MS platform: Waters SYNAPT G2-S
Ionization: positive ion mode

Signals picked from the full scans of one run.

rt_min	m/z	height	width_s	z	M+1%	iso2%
4.67	243.901	2.8e2	61	-	-	-
4.67	149.927	2.6e2	79	-	-	-
4.67	267.134	2.2e2	28	-	-	-
4.67	145.929	2.1e2	48	-	-	-
4.67	121.957	1.8e2	48	-	-	-
4.75	273.892	3.6e2	25	-	-	-
4.75	142.990	2.2e2	64	-	-	-
4.75	210.112	2.0e2	48	-	-	-
4.75	119.088	1.7e2	23	-	-	-
4.80	138.964	6.2e2	165	-	-	-
4.80	213.922	5.7e2	40	-	-	-
4.80	215.889	5.1e2	120	-	-	-
4.80	375.198	4.6e2	40	-	-	-
4.80	234.943	2.9e2	51	-	-	-
4.80	144.992	2.6e2	48	-	-	-
4.80	144.982	2.5e2	40	-	-	-
4.80	113.940	2.1e2	56	-	-	-
4.80	119.958	1.9e2	15	-	-	-
4.80	308.871	1.8e2	41	-	-	-
4.80	110.008	1.5e2	33	-	-	-
4.80	198.918	1.2e2	33	-	-	-
4.86	177.128	5.0e2	33	-	-	-
4.86	288.920	3.2e2	56	-	-	-
4.86	162.937	2.4e2	53	-	-	-
4.86	328.876	2.2e2	28	-	-	-
4.86	149.024	2.0e2	31	-	-	-
4.86	104.008	2.0e2	33	-	-	-
4.86	216.933	2.0e2	48	-	-	-
4.86	199.945	1.3e2	33	-	-	-
4.94	218.928	2.4e3	98	1	16	15
4.94	405.244	1.4e3	40	-	-	-
4.94	142.966	1.1e3	260	-	-	-
4.94	223.907	7.5e2	72	-	-	-
4.94	124.956	6.7e2	132	-	-	-
4.94	279.864	5.2e2	181	-	-	-
4.94	287.921	3.8e2	33	-	-	-
4.94	251.905	3.7e2	33	-	-	-
4.94	217.860	3.2e2	107	-	-	-
4.94	375.852	2.3e2	48	-	-	-
4.94	130.008	2.3e2	69	-	-	-
